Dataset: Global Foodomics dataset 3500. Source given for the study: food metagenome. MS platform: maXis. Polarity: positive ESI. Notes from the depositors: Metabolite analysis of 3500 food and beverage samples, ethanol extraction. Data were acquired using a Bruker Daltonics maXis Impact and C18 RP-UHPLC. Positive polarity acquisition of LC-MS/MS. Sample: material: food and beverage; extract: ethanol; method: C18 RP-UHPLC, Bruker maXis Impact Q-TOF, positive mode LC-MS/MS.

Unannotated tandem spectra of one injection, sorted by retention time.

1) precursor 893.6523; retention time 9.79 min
strong (>30%): 893.654
weak (<5%): 148.998 891.632

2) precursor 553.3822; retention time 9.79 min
strong (>30%): 550.628 553.383
medium (5-30%): 333.188 377.211 551.634

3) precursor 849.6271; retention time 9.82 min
strong (>30%): 849.628

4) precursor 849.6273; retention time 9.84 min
strong (>30%): 849.628
weak (<5%): 257.247 847.624

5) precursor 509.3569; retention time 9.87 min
strong (>30%): 509.355
weak (<5%): 203.049 289.164 385.256

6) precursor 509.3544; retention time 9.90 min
strong (>30%): 509.355
weak (<5%): 289.162 365.100 399.270

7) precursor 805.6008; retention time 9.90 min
strong (>30%): 805.602
weak (<5%): 146.982 184.074 621.484

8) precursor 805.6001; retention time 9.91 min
strong (>30%): 805.601
weak (<5%): 146.983 184.074

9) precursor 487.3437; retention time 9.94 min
strong (>30%): 487.343
medium (5-30%): 485.370
weak (<5%): 177.108

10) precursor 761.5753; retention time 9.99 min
strong (>30%): 184.073 761.574
weak (<5%): 185.076 758.021 758.521

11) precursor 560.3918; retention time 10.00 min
strong (>30%): 560.388
weak (<5%): 133.088 333.184 389.212 557.439 558.443

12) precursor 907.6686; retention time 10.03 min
strong (>30%): 907.669
weak (<5%): 305.980 306.979 365.116

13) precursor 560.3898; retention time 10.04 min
strong (>30%): 560.392
medium (5-30%): 333.181
weak (<5%): 289.163

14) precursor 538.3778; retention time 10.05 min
strong (>30%): 538.377
medium (5-30%): 282.279 536.615
weak (<5%): 85.103 203.054 205.063 289.159 505.332 535.324 536.323

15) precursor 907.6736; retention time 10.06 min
strong (>30%): 907.671
weak (<5%): 305.979 306.984 365.103 904.470 905.486 905.662

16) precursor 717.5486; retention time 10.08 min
strong (>30%): 717.549
weak (<5%): 184.078 203.048 263.235 365.106 573.478 575.502 576.510 577.521 599.504

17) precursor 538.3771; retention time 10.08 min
strong (>30%): 538.377
medium (5-30%): 205.067 536.610
weak (<5%): 203.052 282.277 289.156 299.303 345.186 381.793 399.270 426.797 505.348 535.322

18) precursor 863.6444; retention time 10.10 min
strong (>30%): 863.643
weak (<5%): 264.267 265.272 502.504 520.509 861.622

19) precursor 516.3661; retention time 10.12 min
strong (>30%): 516.363
weak (<5%): 89.056 133.085 505.330

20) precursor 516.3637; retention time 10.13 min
strong (>30%): 516.363
weak (<5%): 89.059 505.332

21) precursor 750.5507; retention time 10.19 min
strong (>30%): 750.550

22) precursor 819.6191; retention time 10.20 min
strong (>30%): 819.618
weak (<5%): 89.061 184.074 414.214 631.560 692.655 750.552 784.501

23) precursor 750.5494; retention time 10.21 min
strong (>30%): 750.549
weak (<5%): 496.327

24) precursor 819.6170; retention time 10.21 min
strong (>30%): 819.619
weak (<5%): 184.074 414.216 631.559 692.656 750.552

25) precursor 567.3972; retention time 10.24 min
strong (>30%): 567.398
medium (5-30%): 282.277 289.159 310.311
weak (<5%): 177.112 283.281 299.308 327.338 505.340 563.373 565.338

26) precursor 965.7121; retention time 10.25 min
strong (>30%): 965.708
weak (<5%): 963.596

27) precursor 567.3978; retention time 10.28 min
strong (>30%): 567.398
medium (5-30%): 282.279 310.309
weak (<5%): 133.085 289.165 311.317 327.334 385.268 447.297 563.377

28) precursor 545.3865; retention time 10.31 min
strong (>30%): 545.386 545.886

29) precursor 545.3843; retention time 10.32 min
strong (>30%): 545.384
weak (<5%): 85.101 102.068 205.070 301.272

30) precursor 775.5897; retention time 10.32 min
strong (>30%): 775.590
weak (<5%): 148.996 184.073 365.106 631.562 632.574 653.541
